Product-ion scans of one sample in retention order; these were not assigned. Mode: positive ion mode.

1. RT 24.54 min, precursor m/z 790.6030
> 501.3534/100
> 153.1266/40
> 502.3599/35
> 755.5795/26
> 519.3614/23
> 349.2332/21
> 756.5826/15
> 367.2472/13
> 503.3607/8
> 520.3655/8
> 350.2330/8
> 331.2241/6
> 135.1176/5
> 368.2424/4
> 757.5789/4
> 521.3758/3
> 501.5619/3
> 317.2054/3
> 318.2139/2
> 755.7971/2
> 154.1332/2

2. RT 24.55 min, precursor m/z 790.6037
> 501.3545/100
> 153.1266/43
> 502.3552/31
> 755.5734/25
> 519.3604/19
> 349.2356/17
> 367.2452/14
> 756.5780/12
> 520.3730/11
> 349.2776/10
> 135.1155/8
> 331.2241/7
> 154.1326/7
> 503.3652/5
> 317.2041/4
> 757.5977/4
> 350.2491/4
> 299.1984/3
> 313.2021/3
> 368.2582/3
> 501.5320/3
> 521.3683/2

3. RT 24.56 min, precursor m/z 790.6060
> 501.3549/100
> 153.1255/49
> 502.3554/39
> 755.5789/30
> 519.3617/28
> 349.2396/23
> 367.2464/16
> 756.5856/14
> 520.3618/8
> 135.1135/8
> 503.3626/6
> 350.2361/5
> 368.2526/4
> 757.5829/4
> 154.1298/4
> 299.1972/3
> 317.2086/3
> 331.2274/3
> 313.2179/2
> 520.4529/2
> 271.1995/2
> 318.2145/2

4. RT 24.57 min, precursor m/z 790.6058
> 501.3547/100
> 153.1269/43
> 502.3559/33
> 755.5739/24
> 519.3644/21
> 349.2338/19
> 756.5825/15
> 367.2458/11
> 503.3547/8
> 135.1171/6
> 520.3667/6
> 368.2452/5
> 331.2260/4
> 757.5829/4
> 317.2112/4
> 154.1322/3
> 350.2400/3
> 271.2000/2
> 175.1496/2
> 93.0708/2

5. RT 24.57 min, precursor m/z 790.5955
> 501.3577/100
> 153.1257/45
> 502.3547/32
> 519.3647/28
> 755.5755/28
> 349.2363/16
> 756.5854/16
> 367.2497/16
> 520.3655/10
> 135.1172/8
> 331.2306/8
> 154.1305/7
> 503.3556/7
> 350.2334/6
> 317.2087/6
> 757.5730/5
> 368.2456/5
> 299.1959/3
> 367.3256/3
> 501.5455/3
> 175.1455/2
> 271.2128/2

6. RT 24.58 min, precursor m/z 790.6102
> 501.3543/100
> 153.1264/48
> 502.3549/39
> 349.2359/31
> 755.5810/24
> 519.3660/22
> 756.5862/15
> 367.2462/14
> 331.2242/8
> 135.1156/7
> 368.2516/6
> 520.3688/6
> 503.3575/5
> 317.2080/4
> 154.1334/4
> 313.2100/4
> 757.5870/3
> 350.2282/3
> 520.4530/2
> 299.2044/2
> 136.1176/2

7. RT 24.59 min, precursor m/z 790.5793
> 501.3542/100
> 153.1244/46
> 502.3552/36
> 755.5798/28
> 519.3671/21
> 349.2360/18
> 367.2462/16
> 756.5728/13
> 331.2252/11
> 135.1185/9
> 520.3715/8
> 503.3682/6
> 368.2492/6
> 757.5906/6
> 154.1261/4
> 350.2383/4
> 317.2032/4
> 332.2231/3
> 299.1980/3
> 756.7271/3
> 271.2028/2
> 758.5801/2

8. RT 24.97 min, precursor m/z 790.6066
> 501.3521/100
> 153.1254/52
> 519.3654/38
> 502.3563/28
> 755.5718/17
> 520.3719/17
> 349.2263/15
> 367.2397/14
> 135.1166/9
> 756.5979/9
> 503.3552/8
> 757.6048/7
> 229.1248/6
> 350.2730/6
> 618.5007/6
> 700.4345/6
> 101.9280/5

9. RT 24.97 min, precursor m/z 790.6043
> 501.3531/100
> 519.3679/40
> 153.1253/31
> 502.3536/30
> 503.3602/18
> 349.2488/16
> 755.5782/16
> 520.3754/14
> 367.2478/11
> 331.2261/7
> 332.2339/7
> 756.6246/6
> 317.2033/5
> 757.5837/5
> 757.6614/5
> 350.2410/4
> 135.1167/4
> 197.1507/4
> 756.5318/4

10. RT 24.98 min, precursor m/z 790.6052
> 501.3522/100
> 519.3655/47
> 502.3596/35
> 153.1247/20
> 349.2432/17
> 755.5733/10
> 756.6067/10
> 520.3679/8
> 367.2578/5
> 503.3686/5
> 350.2432/5
> 95.0613/5
> 521.3829/5
> 331.2277/4
> 135.1123/4
> 635.4325/4
> 507.1967/4

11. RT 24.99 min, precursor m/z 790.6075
> 501.3518/100
> 519.3667/39
> 502.3611/32
> 153.1270/28
> 349.2393/20
> 520.3644/16
> 135.1107/12
> 755.5795/10
> 503.3752/8
> 367.2467/8
> 331.2214/6
> 154.1287/6
> 756.5858/6
> 255.2106/6
> 136.1176/4
> 353.6771/4
> 317.2073/4
> 626.3954/4
> 117.8661/4
> 253.1856/4
> 281.2132/4

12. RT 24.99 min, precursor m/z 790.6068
> 501.3538/100
> 502.3636/28
> 519.3648/27
> 153.1267/24
> 349.2317/13
> 520.3745/12
> 755.5867/9
> 367.2442/7
> 331.2257/6
> 756.6031/6
> 503.3727/5
> 367.3053/4
> 243.1483/4
> 317.2146/3
> 107.0831/3
> 154.1304/3
> 757.6503/3
> 306.0381/3
> 287.0277/2
> 331.2827/2

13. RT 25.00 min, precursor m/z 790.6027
> 501.3505/100
> 519.3612/45
> 153.1232/31
> 502.3550/26
> 349.2325/16
> 520.3632/14
> 755.5598/9
> 367.2448/7
> 756.5629/6
> 135.1174/5
> 299.2201/4
> 154.1333/4
> 313.2103/4
> 476.9054/3
> 368.2502/3
> 331.2259/3
> 755.6838/3
> 317.2138/3

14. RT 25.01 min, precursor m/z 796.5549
> 229.1879/100

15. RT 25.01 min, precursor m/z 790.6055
> 501.3505/100
> 519.3643/45
> 502.3535/40
> 153.1283/27
> 349.2364/14
> 520.3683/12
> 755.5897/11
> 367.2483/10
> 756.6107/7
> 331.2154/7
> 503.3734/6
> 135.1155/4
> 521.4155/4
> 756.5611/4
> 313.2183/4
> 519.5295/3
> 757.5529/3
> 154.1263/3
> 317.2042/3
> 350.2332/3
> 350.2748/3
> 426.5010/3

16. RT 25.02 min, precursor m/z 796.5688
> 796.5745/100
> 794.5356/5
> 209.1662/5
> 689.6167/5

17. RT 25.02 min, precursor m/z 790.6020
> 501.3529/100
> 519.3632/44
> 502.3591/35
> 153.1287/25
> 349.2336/14
> 755.5966/13
> 520.3704/12
> 367.2474/11
> 331.2209/9
> 135.1139/6
> 501.4945/6
> 503.3650/6
> 756.5748/4
> 317.2001/4
> 350.2669/2
> 299.1987/2
> 154.1317/2
> 368.2481/2
> 226.1471/2
> 91.0481/2
> 521.3693/2
> 81.0675/2

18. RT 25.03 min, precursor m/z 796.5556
> 795.5729/100
> 796.5668/47

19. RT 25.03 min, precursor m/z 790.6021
> 501.3536/100
> 502.3644/37
> 519.3609/35
> 153.1286/20
> 520.3719/13
> 755.5757/12
> 349.2315/10
> 367.2461/9
> 756.5959/6
> 135.1134/6
> 503.4106/5
> 503.3476/5
> 317.2109/5
> 501.5212/4
> 521.3794/4
> 331.2177/3
> 368.2468/3
> 93.0691/2
> 757.5858/2
> 154.1283/2
> 501.6520/2

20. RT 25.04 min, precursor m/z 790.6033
> 501.3536/100
> 519.3654/46
> 153.1258/33
> 502.3596/32
> 349.2355/15
> 520.3662/13
> 367.2442/11
> 755.5845/10
> 135.1139/6
> 154.1308/5
> 756.5850/5
> 503.3665/4
> 368.2443/4
> 521.3743/4
> 331.2223/4
> 350.2473/3
> 757.5735/3
> 313.2118/3
> 317.2107/3
> 519.5070/3
> 503.4782/2
> 253.1947/2

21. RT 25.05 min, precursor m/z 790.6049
> 501.3539/100
> 519.3644/50
> 153.1254/31
> 502.3605/25
> 349.2372/19
> 755.5713/15
> 520.3733/11
> 367.2431/9
> 756.5593/7
> 503.3571/6
> 135.1202/4
> 350.2300/4
> 154.1282/4
> 521.3837/3
> 331.2228/3
> 317.2159/3
> 299.2031/2

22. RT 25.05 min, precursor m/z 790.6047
> 501.3538/100
> 519.3669/42
> 153.1270/37
> 502.3588/30
> 349.2367/18
> 520.3700/17
> 755.5760/16
> 367.2446/12
> 503.3668/7
> 135.1155/6
> 756.5627/6
> 756.6562/4
> 521.3673/3
> 757.5405/3
> 331.2233/3
> 368.2580/3
> 300.2005/2

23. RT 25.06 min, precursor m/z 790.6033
> 501.3541/100
> 519.3654/37
> 502.3568/32
> 153.1260/30
> 520.3712/15
> 349.2374/12
> 367.2468/11
> 755.5646/10
> 135.1154/6
> 503.3645/6
> 756.5788/6
> 331.2254/3
> 350.2368/3
> 154.1304/3
> 368.2485/2
> 317.1999/2

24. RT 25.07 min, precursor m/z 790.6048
> 501.3528/100
> 519.3651/44
> 502.3565/37
> 153.1261/32
> 349.2310/17
> 520.3653/15
> 755.5740/10
> 367.2471/9
> 756.5696/5
> 135.1135/5
> 317.2127/5
> 331.2257/5
> 503.3707/4
> 271.2041/3
> 154.1316/3
> 350.2436/3
> 757.5771/2
> 136.1202/2
> 93.0699/2

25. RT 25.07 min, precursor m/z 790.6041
> 501.3517/100
> 519.3638/36
> 502.3580/33
> 153.1266/29
> 349.2352/15
> 520.3687/14
> 755.5757/11
> 367.2487/8
> 331.2251/6
> 756.5867/6
> 135.1139/4
> 154.1294/4
> 503.3546/3
> 368.2654/3
> 521.3684/3
> 317.2022/2
> 350.2385/2
> 299.1954/2

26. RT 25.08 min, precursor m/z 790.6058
> 501.3565/100
> 502.3602/33
> 519.3635/32
> 153.1264/27
> 520.3656/13
> 349.2388/13
> 755.5739/12
> 367.2454/8
> 756.5818/7
> 503.3575/5
> 154.1294/5
> 135.1155/4
> 331.2238/4
> 755.6618/3
> 350.2381/3
> 521.3698/2
> 317.2125/2

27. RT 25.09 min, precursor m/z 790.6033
> 501.3540/100
> 519.3650/42
> 502.3589/29
> 153.1253/29
> 520.3680/12
> 367.2426/12
> 349.2343/11
> 755.5792/10
> 331.2316/6
> 756.5764/6
> 503.3574/6
> 135.1170/5
> 154.1320/5
> 521.3860/3
> 350.2347/3
> 519.5680/2
> 81.0690/2
> 299.1975/2
> 136.1171/2
> 368.2521/2

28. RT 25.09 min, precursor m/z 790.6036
> 501.3538/100
> 519.3643/40
> 502.3591/36
> 153.1265/34
> 349.2378/17
> 520.3651/14
> 755.5776/13
> 367.2501/11
> 135.1170/7
> 756.5753/5
> 331.2292/4
> 503.3622/4
> 154.1298/4
> 350.2450/4
> 755.6909/3
> 332.2322/3
> 521.3741/2
> 299.2031/2

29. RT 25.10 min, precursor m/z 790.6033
> 501.3541/100
> 519.3633/34
> 502.3549/31
> 153.1268/31
> 349.2322/11
> 520.3696/11
> 367.2456/8
> 755.5822/8
> 503.3652/6
> 135.1140/5
> 331.2275/5
> 756.5825/4
> 317.2005/4
> 154.1300/4
> 521.3715/3
> 299.2047/2
> 350.2420/2

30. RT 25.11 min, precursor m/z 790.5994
> 501.3557/100
> 519.3669/38
> 502.3575/31
> 153.1271/27
> 349.2337/14
> 520.3625/13
> 367.2523/10
> 755.5798/9
> 503.3582/8
> 756.5733/6
> 135.1168/6
> 331.2214/5
> 154.1293/4
> 350.2343/3
> 317.2096/3
> 368.2581/3

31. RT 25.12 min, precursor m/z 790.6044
> 501.3531/100
> 519.3628/37
> 153.1261/33
> 502.3636/29
> 520.3682/14
> 349.2371/12
> 367.2449/9
> 755.5882/7
> 503.3602/7
> 756.5858/6
> 135.1146/6
> 331.2281/4
> 154.1285/4
> 368.2469/3
> 521.3620/3
> 299.1935/2
> 317.2129/2
> 350.2426/2

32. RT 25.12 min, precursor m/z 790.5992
> 501.3552/100
> 502.3560/32
> 519.3682/31
> 153.1257/30
> 349.2302/13
> 520.3711/13
> 367.2435/8
> 755.5839/8
> 331.2277/6
> 756.5747/5
> 503.3593/4
> 135.1181/3
> 154.1267/2
> 107.0836/2
> 313.2077/2
> 350.2362/2

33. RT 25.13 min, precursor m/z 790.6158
> 501.3543/100
> 519.3646/36
> 153.1265/36
> 502.3589/31
> 520.3685/15
> 349.2392/13
> 755.5743/12
> 367.2477/8
> 756.5880/7
> 503.3606/6
> 154.1291/5
> 135.1157/5
> 350.2358/4
> 331.2279/4
> 521.3453/3
> 521.4000/3
> 299.1972/2
> 368.2593/2

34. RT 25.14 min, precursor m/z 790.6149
> 501.3537/100
> 519.3643/38
> 153.1265/30
> 502.3602/25
> 349.2370/14
> 520.3704/13
> 755.5826/10
> 367.2493/8
> 503.3628/5
> 756.5702/5
> 135.1174/3
> 350.2375/3
> 521.3745/3
> 331.2236/3
> 317.2101/2
> 368.2475/2

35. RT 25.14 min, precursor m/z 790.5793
> 501.3544/100
> 502.3582/40
> 519.3641/34
> 153.1251/30
> 349.2347/16
> 520.3656/15
> 755.5760/10
> 135.1161/8
> 367.2465/7
> 503.3607/5
> 154.1297/4
> 756.6375/4
> 331.2292/4
> 756.5870/4
> 368.2495/3
> 317.2111/3
> 350.2353/2
> 521.3698/2

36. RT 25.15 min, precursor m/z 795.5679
> 795.5684/100
> 154.1307/2
> 541.3361/2
> 153.1273/2
> 503.4028/2
> 503.3525/2
> 502.3594/2
> 648.0681/2
> 542.3458/2

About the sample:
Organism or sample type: Eremophila metallicorum
Mass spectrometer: micrOTOF-Q II
Material: leaf extract
Phylogenetic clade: h12
Setting: eremean
Data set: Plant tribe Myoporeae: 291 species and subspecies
